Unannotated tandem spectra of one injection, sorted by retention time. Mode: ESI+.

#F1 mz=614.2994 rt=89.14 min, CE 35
598.555 208
597.435 247
596.392 863
595.565 999
591.258 93
585.687 101
581.542 104
579.172 137
577.654 140
571.424 111
568.751 113
567.346 143
563.359 92
555.188 186
547.346 87
545.754 111
540.977 166
498.401 116
493.535 178
481.463 94
442.901 101
425.162 219
309.718 125
267.214 93
255.120 98
250.978 121
235.089 135
193.148 135

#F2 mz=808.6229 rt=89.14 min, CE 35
791.417 56
497.544 315
496.471 999
478.508 36
420.505 38
419.317 149
313.356 98

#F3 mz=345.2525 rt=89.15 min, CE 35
328.304 773
327.257 330
309.372 119
302.322 89
300.121 171
286.269 999
285.237 96
284.240 110
274.263 106
260.164 209
246.211 353
245.187 229
244.144 548
232.138 181
220.214 109
207.163 100
206.092 344
205.109 235
204.081 135
192.987 175
190.145 107
188.134 192
186.127 157
176.122 119
173.963 149
162.159 160
160.006 130
147.949 123

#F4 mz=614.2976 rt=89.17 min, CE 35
598.279 156
597.507 526
596.497 999
595.465 599
586.666 174
581.153 113
578.998 126
568.531 191
567.577 295
565.266 145
560.589 115
556.049 105
553.574 112
550.150 132
539.363 206
521.576 119
511.898 133
504.705 189
484.443 175
451.147 116
441.386 147
418.360 115
401.015 104
377.174 155
359.390 117
351.305 120
325.313 120
210.161 151

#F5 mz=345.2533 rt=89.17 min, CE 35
328.289 697
327.267 307
326.392 192
309.220 179
302.242 119
300.283 142
286.257 999
284.270 170
274.242 102
260.160 267
246.150 448
245.191 279
244.054 755
232.107 242
220.149 132
207.075 91
206.055 452
205.098 245
204.087 175
200.160 110
193.141 153
190.152 101
188.064 224
186.050 191
174.100 198
162.067 172
160.072 119
148.132 124

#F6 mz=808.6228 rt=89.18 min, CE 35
791.098 23
497.506 247
496.484 999
478.290 23
420.495 31
419.372 126
313.304 100

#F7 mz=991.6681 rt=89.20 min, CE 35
599.464 93
510.478 30
496.425 999
478.523 435

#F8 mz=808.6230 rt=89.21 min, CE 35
791.574 36
497.535 296
496.488 999
478.349 26
420.419 33
419.366 144
313.312 85

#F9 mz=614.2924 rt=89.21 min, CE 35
597.580 374
596.461 999
595.469 857
583.429 358
579.479 260
570.412 190
569.547 289
568.755 270
567.541 258
555.768 194
555.077 473
553.356 279
525.591 405
521.859 177
509.659 187
501.503 216
490.378 226
445.285 209
441.448 341
422.748 174
418.507 187
411.319 248
371.814 204
358.225 200
351.235 201
305.169 228
295.345 248
233.132 204

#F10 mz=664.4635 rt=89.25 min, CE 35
647.461 999
646.457 134
645.636 33
629.301 26
608.380 66
607.638 55
606.894 23
603.452 41
552.581 43
551.235 54
535.459 56
534.506 63
515.576 27
496.544 33
491.411 43
365.288 20
353.067 26
323.160 31
321.138 73
303.296 24
299.336 22
277.174 64
220.924 31

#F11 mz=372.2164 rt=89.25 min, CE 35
356.181 76
355.195 49
354.366 94
353.298 82
326.015 66
183.997 999
142.006 125
113.975 29

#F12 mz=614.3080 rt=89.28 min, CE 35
597.494 360
596.641 961
595.547 999
572.504 218
570.719 145
568.533 206
567.563 190
560.657 239
556.301 204
555.448 175
554.710 298
553.264 175
544.497 159
497.658 323
484.968 197
483.280 190
469.214 180
452.549 199
442.944 172
440.804 632
436.456 146
429.354 175
427.399 169
351.318 145
350.267 227
308.812 272
253.150 228
222.934 217

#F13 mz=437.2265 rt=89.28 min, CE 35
420.136 280
419.304 999
418.402 460
409.213 183
408.447 97
404.249 119
393.256 167
392.299 319
377.330 182
376.302 403
375.369 294
374.461 88
357.227 84
351.141 194
326.069 394
323.276 117
315.100 101
308.263 104
268.205 153
267.171 151
229.073 217
227.022 232
211.999 85
211.045 541
193.231 170
184.028 96
183.025 134
155.073 86

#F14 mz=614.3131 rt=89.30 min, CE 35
596.571 649
595.510 999
581.411 198
578.624 168
568.829 260
568.022 230
566.719 172
553.806 136
550.162 188
546.758 113
545.556 190
539.988 235
525.360 205
517.108 145
511.287 187
510.136 115
497.270 185
494.800 117
485.399 162
483.415 215
455.498 149
447.508 137
441.463 357
427.315 145
421.322 161
409.466 175
353.325 166
299.211 180

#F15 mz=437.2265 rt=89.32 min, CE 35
420.152 154
419.307 999
418.417 460
409.129 177
404.443 76
393.201 133
392.186 287
391.445 141
379.255 96
377.355 128
376.207 272
375.346 203
363.409 93
351.250 264
326.151 431
323.256 124
308.253 134
267.071 86
229.027 210
226.987 286
211.970 92
211.019 619
193.036 163
191.149 80
184.025 108
183.053 97
166.077 82
155.020 93

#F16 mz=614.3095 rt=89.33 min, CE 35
604.677 134
597.358 287
596.447 999
595.447 597
591.775 120
582.617 201
581.565 193
578.088 177
577.245 123
571.376 117
567.842 168
555.174 124
553.504 305
552.375 132
539.405 166
531.310 123
499.265 215
482.513 128
478.805 104
467.496 99
440.407 113
427.381 184
423.230 221
407.412 123
403.421 141
367.187 106
277.208 112
261.240 137

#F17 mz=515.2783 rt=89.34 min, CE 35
497.588 239
496.815 123
487.519 324
485.951 629
479.514 86
476.982 354
474.267 101
473.376 105
459.682 100
433.441 999
431.327 484
417.411 251
416.315 660
403.354 437
401.293 516
388.828 156
387.362 97
385.308 85
359.417 177
335.047 102
331.402 98
327.300 91
313.349 100
307.164 103
301.307 85
295.349 105
291.270 147
240.139 129

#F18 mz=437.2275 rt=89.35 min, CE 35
420.215 477
419.313 999
418.349 367
409.206 180
408.396 175
402.374 130
400.379 84
393.177 171
392.322 333
391.317 94
379.394 115
377.410 87
376.334 403
375.184 121
351.310 220
349.389 125
325.941 681
323.230 188
315.192 138
297.101 120
268.112 135
229.122 245
227.066 393
210.997 609
209.113 103
193.150 257
183.163 114
155.065 79

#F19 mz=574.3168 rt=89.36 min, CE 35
556.455 279
555.576 131
546.034 20
542.734 27
532.276 26
523.535 32
478.519 30
262.080 999
244.054 82
202.966 25
185.005 54
182.064 81

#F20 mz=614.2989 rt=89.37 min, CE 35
597.501 424
596.367 999
595.371 462
591.750 141
582.346 197
579.654 131
578.525 137
570.203 152
560.597 133
554.799 381
551.584 199
545.066 266
539.329 207
520.656 141
485.900 161
483.227 185
464.992 153
463.385 133
453.469 193
447.180 136
446.249 134
423.723 132
385.159 134
382.888 134
369.299 166
360.404 191
327.088 143
295.267 197

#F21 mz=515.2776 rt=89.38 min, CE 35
500.294 134
497.419 253
496.413 120
487.594 219
485.703 421
478.559 240
474.686 66
471.733 65
433.352 619
417.360 216
416.381 999
415.306 471
405.192 77
403.409 428
401.321 356
385.286 104
373.195 73
359.283 117
351.399 70
343.301 69
319.211 143
317.345 94
313.185 158
303.311 93
289.361 71
287.231 74
269.103 92
263.308 123

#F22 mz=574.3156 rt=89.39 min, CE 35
556.559 257
555.441 127
312.922 32
262.036 999
244.018 57
203.035 25
184.920 76
182.056 115

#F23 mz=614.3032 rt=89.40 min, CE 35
597.422 273
596.460 899
595.499 999
584.429 226
581.678 122
579.599 224
578.265 247
577.556 129
570.384 122
569.359 131
555.356 221
553.505 212
515.391 123
500.271 125
496.912 190
495.590 172
484.557 213
483.394 193
482.116 154
481.464 157
452.428 125
447.413 126
439.294 275
408.062 148
403.306 175
387.430 154
341.258 225
307.308 123

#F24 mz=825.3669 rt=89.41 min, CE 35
807.659 56
806.862 114
806.169 25
771.427 28
720.467 21
695.427 49
693.386 569
692.734 67
677.764 23
675.550 32
577.727 23
513.413 84
512.572 262
511.948 46
496.240 20
466.262 23
403.259 27
313.188 49
271.175 999

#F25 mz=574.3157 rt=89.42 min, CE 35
556.454 404
555.424 145
478.331 34
313.327 39
262.065 999
243.962 76
202.874 32
184.938 110
182.136 83

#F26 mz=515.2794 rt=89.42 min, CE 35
497.405 303
496.749 190
487.304 322
485.909 854
478.542 275
476.938 184
458.800 105
433.409 999
431.249 446
417.276 264
416.303 616
415.299 684
403.458 177
402.825 238
401.322 287
389.356 159
385.173 161
383.237 109
358.781 94
351.166 112
345.116 111
317.018 182
301.227 117
289.186 143
263.039 121
247.259 106
240.258 95
180.906 96

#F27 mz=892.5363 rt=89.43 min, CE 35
875.554 999
874.934 338
873.598 86
856.971 50
831.502 40
828.823 27
771.330 272
761.714 25
756.442 70
753.597 31
743.488 40
613.377 30
601.640 26
583.301 29
580.294 57
579.228 32
571.420 29
533.000 47
513.457 27
461.135 27
419.392 43
416.880 32
401.247 59
373.231 110
353.275 57
331.363 28
327.229 39
311.252 34

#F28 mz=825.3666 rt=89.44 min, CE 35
807.996 25
807.278 49
806.458 98
780.285 26
693.376 553
675.428 74
513.568 102
512.413 333
510.520 23
497.566 21
496.588 43
354.856 20
313.259 40
271.074 999

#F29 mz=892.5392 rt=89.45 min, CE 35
875.490 999
874.856 195
873.828 59
821.212 24
771.170 234
761.668 28
758.587 36
756.726 48
743.915 24
652.496 24
641.713 25
639.769 25
631.551 37
618.653 26
617.470 31
599.643 39
580.329 87
507.132 25
505.265 25
489.403 49
485.552 41
421.887 47
417.153 56
373.329 178
359.665 24
353.236 91
327.173 29
313.202 38

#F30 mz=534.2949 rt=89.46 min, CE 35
516.553 330
515.463 204
505.174 52
499.541 53
491.322 53
488.862 66
475.294 999
472.209 87
471.232 97
465.998 55
461.481 79
458.237 50
450.741 67
447.430 60
433.401 56
431.403 81
419.091 58
403.469 63
372.220 47
361.326 47
355.294 140
351.288 61
347.042 88
335.342 59
332.730 47
323.265 83
301.034 51
277.294 95

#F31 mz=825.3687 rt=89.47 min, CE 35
807.658 77
806.574 160
788.901 26
693.308 706
675.497 61
657.320 21
513.560 39
512.517 264
511.055 37
494.599 22
478.956 31
379.179 21
312.962 46
271.118 999

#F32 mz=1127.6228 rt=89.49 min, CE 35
1109.591 703
1108.751 852
1092.828 196
1083.115 353
1071.809 654
1064.738 476
1040.277 999
1010.806 338
1006.428 196
991.473 217
976.792 86
959.839 419
851.524 335
829.510 366
732.766 302
731.593 855
727.062 207
722.724 174
702.630 122
691.304 219
631.302 760
623.408 399
581.786 627
519.386 374
513.221 135
508.909 242
451.534 472
412.380 180

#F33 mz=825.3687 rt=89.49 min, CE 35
808.723 36
807.785 63
694.442 267
693.336 418
676.302 21
675.393 41
514.569 23
513.463 77
512.468 37
403.265 26
313.175 20
272.161 171
271.143 999

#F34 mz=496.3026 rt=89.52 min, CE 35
478.452 999
184.033 332

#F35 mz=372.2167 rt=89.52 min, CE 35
356.231 36
355.241 36
354.304 150
353.320 134
340.308 56
326.254 76
312.271 22
287.240 23
183.978 999
141.964 132
114.077 35

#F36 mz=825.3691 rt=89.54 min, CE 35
808.367 40
807.393 50
789.658 34
723.623 27
697.411 25
694.469 215
693.359 527
679.449 28
675.504 32
514.471 42
513.428 67
512.570 71
501.742 35
500.999 32
403.219 21
379.188 49
313.219 56
272.159 153
271.112 999

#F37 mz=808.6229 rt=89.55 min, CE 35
792.743 31
791.933 23
568.355 29
498.511 232
497.476 999
496.493 561
421.324 40
420.431 106
419.346 94
313.368 63

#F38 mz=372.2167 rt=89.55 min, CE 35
356.114 42
355.161 46
354.382 206
353.259 149
344.369 29
340.121 46
339.270 25
328.374 28
326.275 42
284.113 21
273.313 24
233.177 26
184.054 999
182.236 21
142.081 133
113.983 35

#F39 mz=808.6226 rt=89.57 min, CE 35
792.523 39
791.809 27
498.533 252
497.450 999
496.482 603
479.479 28
421.516 41
420.282 123
419.356 98
314.349 74

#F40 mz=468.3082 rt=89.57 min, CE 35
459.286 21
451.480 72
450.218 999
436.233 22
432.827 21
431.751 21
408.460 25
407.353 34
393.370 20
326.810 36
296.203 39

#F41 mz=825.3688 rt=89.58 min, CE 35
808.807 43
807.738 108
694.444 233
693.340 456
679.636 38
678.910 20
675.757 21
675.127 32
611.595 20
513.522 81
512.541 50
313.199 42
272.141 159
271.083 999

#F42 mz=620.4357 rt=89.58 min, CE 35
603.544 999
602.693 323
601.481 167
588.567 21
587.492 59
583.606 44
576.498 20
574.447 24
573.488 22
561.444 37
559.647 21
558.820 46
545.687 20
534.193 39
491.308 96
426.431 155
425.364 398
423.308 47
411.258 36
410.485 80
409.393 242
391.305 20
321.229 42
277.313 46
235.137 43
221.169 39

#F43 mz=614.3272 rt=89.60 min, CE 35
604.710 141
597.434 272
596.534 999
595.391 476
590.822 172
586.256 299
582.250 273
579.394 498
569.372 345
568.483 268
555.458 214
554.391 228
553.522 299
552.510 197
547.350 231
521.766 245
497.405 139
486.289 139
448.464 188
447.358 201
423.220 176
413.775 240
395.721 184
337.274 181
283.180 148
267.237 137
207.147 204
180.948 249

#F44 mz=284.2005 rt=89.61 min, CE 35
267.237 116
266.237 320
256.240 525
254.202 77
249.273 49
248.299 165
242.182 59
228.258 34
214.144 38
213.130 53
200.086 149
199.079 110
198.081 49
186.065 111
185.087 69
184.052 49
182.086 46
174.153 34
172.145 55
171.133 35
170.104 52
168.162 49
160.195 34
158.074 116
157.079 999
156.114 365
130.003 217
121.953 55

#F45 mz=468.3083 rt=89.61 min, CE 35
453.745 35
451.154 31
450.259 999
449.549 145
437.082 30
432.502 25
431.655 22
426.831 22
423.305 23
409.503 33
407.169 79
382.870 30
369.332 20
327.369 787
296.736 26
235.290 24
181.035 21

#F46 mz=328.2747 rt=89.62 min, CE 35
310.339 999
309.263 311
300.372 46
299.109 35
292.299 53
291.215 30
282.348 51
281.286 29
268.222 33
250.124 52
249.037 38
234.108 21
228.149 37
227.288 26
213.013 40
199.013 20
174.110 82
156.068 21
155.054 35
143.085 38
131.051 29
129.042 55
117.004 24
97.074 26

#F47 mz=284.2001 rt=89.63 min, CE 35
267.151 103
266.175 283
265.148 27
256.229 479
255.303 32
254.313 87
249.175 52
248.246 154
242.178 64
214.254 28
213.137 33
200.113 133
199.175 92
198.113 35
186.078 106
185.089 42
184.079 37
182.048 27
174.170 26
172.152 54
171.070 26
170.107 60
168.099 56
161.085 31
158.116 109
157.061 999
156.070 355
130.018 236

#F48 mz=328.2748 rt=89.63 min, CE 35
310.283 999
309.325 171
300.342 42
292.274 74
282.251 67
249.256 31
230.192 25
228.095 48
227.019 25
214.187 61
213.167 44
174.121 84
156.136 25
143.921 25
143.044 25
129.941 25
128.988 38

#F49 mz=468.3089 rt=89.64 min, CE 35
451.378 35
450.386 999
449.773 401
437.160 46
436.362 33
432.442 32
423.263 53
422.285 40
407.309 66
406.355 29
396.472 27
382.186 25
379.367 32
354.179 24
352.165 24
336.171 21
327.378 891
298.325 25
295.252 32
258.290 20
249.282 24

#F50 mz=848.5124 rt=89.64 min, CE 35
831.500 999
830.618 108
829.448 33
804.783 46
803.409 39
787.147 64
743.640 39
741.254 32
736.644 30
727.381 164
699.451 59
685.737 29
659.526 65
606.495 34
592.374 28
591.262 122
574.070 39
567.287 26
523.525 26
419.377 29
417.199 28
373.161 101
353.314 42
329.104 40
313.176 36
311.253 42
309.315 46
295.079 26

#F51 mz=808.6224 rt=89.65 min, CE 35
792.487 36
791.668 23
498.485 298
497.450 999
496.483 579
479.742 33
421.434 37
420.418 146
419.427 75
314.387 69
313.258 84

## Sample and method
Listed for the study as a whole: Petroselinum crispum, blank sample
Acquired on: LTQ-FT (Thermo Fisher Scientific)
Run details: tissue: root; organism: Petroselinum crispum; cultivar: Paramount
Project: LC-MS analysis of parsley
